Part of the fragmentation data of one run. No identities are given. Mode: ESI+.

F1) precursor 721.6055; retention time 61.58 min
```
183.993(100)
185.016(14)
580.640(12)
597.551(5)
623.715(4)
661.558(18)
676.732(10)
703.668(17)
```

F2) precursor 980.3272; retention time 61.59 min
```
237.212(7)
239.147(7)
281.217(19)
313.324(12)
355.230(12)
429.120(22)
503.093(21)
599.623(38)
600.564(100)
601.386(18)
603.527(6)
607.358(11)
651.201(6)
834.941(12)
835.875(7)
873.008(7)
893.728(12)
901.641(6)
903.318(67)
917.123(12)
919.049(8)
919.943(8)
920.598(10)
922.194(10)
924.652(9)
936.828(7)
962.025(51)
962.917(38)
```

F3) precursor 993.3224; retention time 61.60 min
```
389.262(15)
415.126(16)
493.462(100)
494.510(25)
603.682(29)
615.507(43)
616.593(13)
647.574(18)
773.765(14)
775.756(13)
797.741(37)
809.698(15)
810.588(13)
812.635(13)
829.816(59)
830.905(20)
869.774(17)
879.696(16)
897.838(34)
905.519(14)
933.275(31)
934.019(17)
951.725(12)
957.762(14)
974.880(50)
975.914(55)
976.794(18)
984.946(14)
```

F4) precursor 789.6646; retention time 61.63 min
```
183.995(100)
185.034(22)
186.050(6)
604.537(8)
771.670(16)
```

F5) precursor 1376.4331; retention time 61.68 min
```
571.167(11)
769.472(48)
964.726(20)
1007.842(28)
1011.957(16)
1036.997(42)
1318.927(29)
1331.629(9)
1347.409(44)
1359.559(100)
```

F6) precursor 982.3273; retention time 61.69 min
```
236.972(4)
281.012(10)
445.353(5)
470.371(5)
600.493(4)
601.816(5)
835.751(75)
836.817(100)
868.780(5)
879.654(6)
905.206(14)
920.114(6)
921.769(6)
923.356(8)
924.762(9)
935.991(6)
938.859(9)
953.770(8)
963.880(27)
965.058(36)
966.068(6)
```

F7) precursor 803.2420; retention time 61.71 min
```
183.993(100)
184.941(8)
661.607(18)
662.651(4)
678.554(7)
679.706(12)
743.553(7)
744.670(9)
759.528(64)
760.590(33)
771.816(5)
784.721(12)
785.781(10)
```

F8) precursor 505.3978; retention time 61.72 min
```
111.080(5)
221.139(6)
223.143(5)
253.269(5)
281.052(44)
282.044(21)
283.062(68)
332.249(4)
343.062(15)
393.346(5)
401.254(5)
403.121(4)
407.337(5)
417.166(31)
429.388(5)
442.389(7)
445.474(12)
447.449(10)
459.399(10)
460.340(24)
463.110(7)
469.477(13)
487.471(100)
488.361(17)
489.298(8)
496.888(7)
```

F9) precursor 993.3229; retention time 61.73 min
```
389.386(42)
493.487(53)
495.411(78)
596.775(30)
604.507(33)
605.580(41)
607.651(24)
713.431(58)
715.751(47)
719.302(22)
721.615(23)
738.548(24)
743.385(32)
776.419(57)
809.656(28)
810.847(35)
831.805(78)
833.653(51)
841.713(43)
849.432(28)
852.567(42)
854.760(33)
876.637(23)
889.828(38)
894.843(30)
906.973(37)
976.925(100)
977.862(90)
```

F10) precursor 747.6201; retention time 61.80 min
```
183.986(100)
185.001(6)
364.227(48)
385.241(16)
605.645(6)
607.664(31)
624.648(6)
703.600(8)
705.612(5)
730.701(15)
```

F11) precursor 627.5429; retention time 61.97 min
```
269.222(8)
285.238(5)
341.305(100)
564.510(4)
582.598(4)
608.679(8)
609.564(18)
610.512(4)
```

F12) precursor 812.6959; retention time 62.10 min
```
184.074(65)
207.952(9)
605.624(6)
627.569(100)
632.711(14)
650.697(5)
671.590(23)
714.591(5)
725.711(7)
752.728(15)
753.626(35)
754.645(6)
794.770(80)
795.786(12)
```

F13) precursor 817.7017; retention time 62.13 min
```
183.974(100)
184.970(26)
185.992(10)
757.666(5)
798.767(8)
799.721(16)
```

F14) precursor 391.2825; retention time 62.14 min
```
71.099(13)
113.055(30)
148.939(94)
166.936(24)
260.956(21)
279.081(100)
373.227(10)
```

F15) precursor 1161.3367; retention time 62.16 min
```
281.045(7)
324.970(4)
341.019(13)
343.036(6)
355.038(11)
356.182(9)
357.131(16)
429.057(24)
430.127(15)
431.097(10)
504.082(5)
505.128(7)
1097.195(6)
1111.842(10)
1113.177(100)
1127.309(43)
```

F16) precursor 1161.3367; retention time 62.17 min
```
267.033(7)
281.077(17)
282.002(6)
325.129(5)
326.941(5)
340.919(23)
342.044(7)
355.074(36)
356.139(18)
372.207(7)
429.190(50)
430.160(30)
445.168(7)
446.267(6)
503.147(32)
504.221(12)
519.571(5)
577.110(5)
578.119(10)
904.375(6)
1096.390(4)
1102.230(4)
1111.653(29)
1112.415(100)
1126.221(43)
```

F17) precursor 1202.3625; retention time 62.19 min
```
440.257(32)
478.470(27)
542.431(33)
549.145(51)
551.101(39)
603.517(43)
662.421(37)
765.491(49)
785.397(38)
807.881(82)
830.367(40)
841.860(29)
848.803(32)
909.625(47)
946.889(33)
998.114(28)
1004.456(32)
1029.716(41)
1090.053(41)
1101.069(37)
1121.236(52)
1127.967(68)
1128.741(31)
1155.148(33)
1155.889(28)
1157.538(100)
1183.991(42)
1185.202(66)
```

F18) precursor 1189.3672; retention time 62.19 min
```
266.969(8)
281.042(18)
282.006(13)
297.155(6)
325.096(7)
327.048(10)
341.119(28)
343.060(11)
355.087(100)
356.112(28)
357.119(25)
371.085(11)
429.140(56)
430.147(39)
431.182(46)
445.279(6)
446.132(7)
447.021(6)
503.184(21)
504.125(15)
505.174(21)
905.313(9)
1097.298(7)
1098.344(6)
1103.907(6)
1112.696(10)
1113.390(52)
1127.474(22)
```

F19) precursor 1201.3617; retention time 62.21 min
```
427.334(14)
518.552(36)
576.494(19)
683.716(15)
732.671(15)
773.722(12)
790.692(24)
802.885(22)
813.936(16)
899.127(28)
911.758(17)
919.796(13)
927.655(17)
944.743(29)
964.383(45)
1012.004(38)
1087.143(21)
1094.931(33)
1099.865(15)
1111.887(17)
1113.125(25)
1131.895(20)
1135.170(12)
1138.444(37)
1156.511(19)
1166.063(28)
1183.007(100)
1184.262(21)
```

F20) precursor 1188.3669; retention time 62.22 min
```
250.003(6)
251.035(8)
267.102(27)
281.126(13)
282.071(9)
295.120(9)
325.206(4)
341.025(21)
342.074(19)
355.097(100)
356.124(36)
371.155(14)
372.111(17)
429.121(96)
430.158(72)
445.313(10)
503.136(25)
504.137(15)
505.086(4)
525.476(4)
578.206(7)
650.775(11)
775.605(4)
890.368(5)
1010.556(5)
1096.373(6)
1112.314(45)
1126.374(16)
```

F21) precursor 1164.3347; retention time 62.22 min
```
281.126(5)
341.059(7)
355.145(18)
356.144(9)
357.143(13)
358.125(8)
429.182(11)
430.262(16)
431.124(25)
432.140(16)
433.244(4)
447.148(6)
505.251(13)
506.227(5)
1099.265(5)
1114.532(24)
1115.319(100)
1129.464(46)
```

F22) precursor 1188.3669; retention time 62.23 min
```
250.969(6)
267.044(7)
281.126(34)
325.087(10)
327.100(4)
341.109(18)
355.090(83)
371.154(13)
415.073(4)
429.080(100)
445.208(14)
503.148(31)
651.174(8)
1110.357(6)
1111.315(22)
1125.378(33)
```

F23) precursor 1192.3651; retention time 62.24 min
```
267.012(16)
268.022(10)
281.016(28)
284.034(18)
342.019(13)
342.996(19)
355.030(41)
356.099(16)
357.110(75)
358.201(35)
358.974(11)
374.114(10)
429.069(52)
430.196(47)
431.119(100)
432.166(10)
433.141(20)
445.219(15)
447.186(16)
503.129(12)
504.060(10)
505.103(28)
506.278(9)
671.185(10)
1003.974(11)
1115.143(64)
1129.583(24)
1174.433(20)
```

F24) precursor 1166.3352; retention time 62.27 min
```
180.784(76)
243.171(75)
303.288(80)
361.375(67)
423.933(63)
439.686(75)
605.116(78)
608.844(73)
655.988(71)
886.948(87)
918.140(83)
1031.941(85)
1085.606(89)
1156.892(100)
```

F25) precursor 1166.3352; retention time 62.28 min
```
343.265(9)
357.145(11)
429.220(6)
430.137(10)
431.159(7)
432.207(9)
433.257(13)
505.169(11)
508.213(6)
1115.436(10)
1117.236(100)
1130.804(6)
1131.604(28)
```

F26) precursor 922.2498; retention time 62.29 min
```
207.086(6)
237.009(100)
281.006(5)
311.062(13)
341.077(4)
355.093(9)
371.080(13)
385.074(5)
429.074(6)
445.203(8)
459.158(4)
607.294(4)
836.778(5)
904.829(4)
```

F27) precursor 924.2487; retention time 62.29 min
```
206.998(10)
237.036(100)
238.019(30)
239.112(28)
282.122(6)
311.087(15)
341.023(8)
343.221(6)
355.148(11)
357.173(7)
371.120(11)
372.072(6)
373.265(6)
386.343(6)
431.279(6)
445.125(12)
447.194(5)
461.243(6)
520.229(6)
535.177(7)
578.621(12)
590.639(5)
608.336(8)
609.235(8)
616.651(11)
892.058(10)
905.795(13)
906.895(7)
```

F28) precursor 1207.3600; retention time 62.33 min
```
284.012(15)
329.260(6)
555.379(15)
556.526(11)
662.339(6)
727.801(27)
778.012(10)
796.618(28)
798.792(39)
818.159(12)
834.163(14)
866.787(14)
884.878(31)
909.717(28)
923.390(20)
941.819(10)
950.707(35)
985.306(11)
997.884(14)
1001.681(12)
1077.397(6)
1120.502(48)
1133.205(16)
1144.475(50)
1147.807(35)
1173.954(14)
1189.341(100)
```

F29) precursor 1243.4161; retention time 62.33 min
```
431.111(20)
446.365(57)
622.210(15)
639.493(25)
725.047(35)
789.367(41)
813.953(15)
879.746(10)
884.689(57)
910.062(45)
929.974(71)
942.079(13)
994.647(32)
996.879(45)
1011.868(45)
1023.651(34)
1054.362(14)
1058.229(100)
1068.074(46)
1102.380(41)
1112.037(26)
1181.814(57)
1184.016(15)
1184.990(18)
1189.559(43)
1197.986(44)
1226.162(26)
1227.625(55)
```

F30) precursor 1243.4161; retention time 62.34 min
```
558.625(16)
617.529(10)
656.614(9)
697.524(21)
751.607(11)
753.674(22)
789.765(10)
793.467(22)
809.715(22)
815.688(15)
836.925(22)
841.969(14)
873.760(14)
889.136(36)
929.814(24)
940.944(39)
1026.971(20)
1041.035(33)
1085.101(10)
1111.183(9)
1113.804(12)
1152.248(12)
1156.434(18)
1165.963(14)
1183.044(17)
1225.142(28)
1226.106(100)
1227.019(14)
```

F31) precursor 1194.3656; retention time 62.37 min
```
281.096(28)
283.051(32)
343.095(35)
345.208(26)
355.106(36)
356.161(66)
357.016(73)
358.149(51)
359.147(72)
371.086(24)
373.132(27)
429.179(49)
430.231(28)
431.179(90)
432.122(76)
433.107(36)
505.208(35)
506.370(24)
654.350(27)
788.572(39)
846.534(23)
938.827(33)
1116.694(39)
1117.494(100)
1131.374(35)
1134.194(36)
1134.919(25)
1176.053(38)
```

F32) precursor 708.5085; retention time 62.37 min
```
184.072(19)
185.076(5)
439.202(6)
495.263(83)
551.326(100)
607.388(51)
663.450(8)
```

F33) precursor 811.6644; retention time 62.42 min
```
184.013(18)
627.609(7)
628.604(6)
670.701(21)
750.731(7)
751.684(100)
752.631(90)
793.720(5)
```

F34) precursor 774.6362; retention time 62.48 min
```
184.035(100)
390.278(9)
518.403(42)
536.443(32)
551.536(22)
633.684(97)
650.641(11)
731.573(24)
756.752(13)
774.630(22)
```

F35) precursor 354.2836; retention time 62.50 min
```
103.027(100)
175.068(71)
266.934(5)
336.404(8)
337.212(32)
```

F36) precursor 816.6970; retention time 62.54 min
```
183.978(100)
184.966(13)
797.762(6)
798.728(12)
```

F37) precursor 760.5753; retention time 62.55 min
```
184.032(100)
364.347(4)
365.303(5)
392.289(7)
393.302(10)
394.335(5)
619.641(88)
742.721(9)
```

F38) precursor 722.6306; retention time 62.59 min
```
100.112(4)
184.072(100)
185.076(28)
186.077(11)
422.336(5)
423.337(4)
598.552(6)
603.522(4)
```

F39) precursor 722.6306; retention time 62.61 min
```
184.014(33)
185.090(14)
421.350(15)
422.385(30)
423.397(34)
424.438(32)
425.428(17)
436.332(9)
437.452(10)
579.662(10)
589.393(21)
598.572(38)
599.554(7)
602.640(20)
603.559(59)
607.643(12)
617.449(7)
624.492(7)
641.594(8)
659.008(7)
659.702(26)
662.501(15)
663.476(13)
664.562(12)
677.560(38)
687.729(21)
704.536(36)
705.569(100)
```

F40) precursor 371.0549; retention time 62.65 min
```
194.998(9)
259.191(10)
310.967(4)
329.002(41)
353.153(10)
355.074(100)
```

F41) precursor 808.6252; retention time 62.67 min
```
184.026(6)
361.288(10)
389.321(34)
392.310(40)
417.355(22)
420.332(100)
448.384(45)
623.563(7)
625.593(6)
628.699(9)
667.667(14)
748.635(15)
749.594(36)
764.644(6)
765.654(7)
790.706(27)
```

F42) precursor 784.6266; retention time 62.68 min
```
95.085(5)
146.981(33)
184.072(100)
207.997(6)
292.299(4)
339.288(6)
390.275(6)
393.335(18)
395.351(35)
579.531(15)
601.513(16)
725.503(4)
```

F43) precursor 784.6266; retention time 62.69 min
```
183.992(12)
364.217(10)
390.270(89)
392.289(48)
393.312(21)
395.345(28)
418.377(4)
420.324(12)
421.408(6)
446.318(16)
599.475(7)
601.546(13)
643.649(46)
724.604(12)
725.556(100)
740.688(6)
766.601(34)
```

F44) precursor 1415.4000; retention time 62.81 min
```
547.944(11)
637.272(54)
724.801(36)
833.755(25)
851.599(100)
875.613(96)
1132.686(90)
1193.415(43)
1341.390(63)
```

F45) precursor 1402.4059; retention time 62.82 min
```
395.456(15)
551.915(94)
841.921(100)
879.693(66)
1118.978(50)
1342.295(26)
1384.581(37)
```

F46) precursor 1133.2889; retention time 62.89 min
```
250.954(17)
267.036(28)
267.929(17)
281.090(41)
282.084(22)
325.034(19)
326.019(19)
341.068(53)
342.061(38)
343.028(19)
355.041(100)
356.053(86)
357.079(31)
371.133(87)
372.218(58)
373.011(52)
374.077(23)
429.192(20)
430.125(53)
431.044(35)
431.996(22)
445.156(82)
446.181(42)
447.177(46)
448.085(28)
520.249(17)
522.175(15)
1115.854(17)
```

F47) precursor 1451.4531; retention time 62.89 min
```
601.562(20)
652.739(55)
887.366(18)
928.901(56)
1114.152(47)
1394.337(79)
1434.345(100)
1436.342(60)
```

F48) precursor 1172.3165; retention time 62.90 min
```
394.236(21)
551.421(20)
563.715(18)
573.482(16)
636.587(16)
757.889(19)
768.412(21)
779.891(24)
801.650(20)
812.733(36)
829.556(18)
838.699(31)
863.474(16)
891.890(25)
898.988(17)
937.538(15)
1000.300(30)
1001.907(19)
1013.050(19)
1037.721(24)
1042.067(16)
1047.326(31)
1079.488(17)
1098.920(17)
1114.195(35)
1121.167(38)
1127.943(67)
1155.027(100)
```

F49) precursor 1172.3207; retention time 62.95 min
```
355.060(16)
421.452(10)
592.707(10)
624.519(10)
665.839(11)
667.862(13)
760.471(11)
819.152(9)
835.676(20)
836.764(17)
890.744(11)
898.255(13)
902.606(11)
920.150(11)
932.629(14)
1041.755(16)
1054.069(10)
1065.727(11)
1111.890(22)
1112.804(16)
1125.832(16)
1126.830(100)
1127.814(41)
1136.844(20)
1138.001(11)
1154.086(58)
1155.054(34)
1156.332(17)
```

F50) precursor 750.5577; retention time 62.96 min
```
184.073(22)
185.076(5)
453.218(16)
579.358(50)
626.582(15)
705.498(100)
```

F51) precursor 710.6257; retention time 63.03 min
```
410.464(6)
437.482(5)
438.492(6)
439.483(11)
548.517(4)
549.542(8)
609.540(4)
664.581(15)
665.526(100)
693.685(7)
```

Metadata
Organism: Mus musculus
Acquired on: LTQ Orbitrap Velos Pro
Study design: Lipidomics of mouse lung after infection with wild-type or mutant H7N9 influenza virus, compared with mock inoculation. Lungs were collected at 1, 2, 4 and 7 days after infection with about 5 biological replicates per group.
Method: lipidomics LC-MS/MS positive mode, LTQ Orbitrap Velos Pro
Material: lung
Time: 2 days
Project: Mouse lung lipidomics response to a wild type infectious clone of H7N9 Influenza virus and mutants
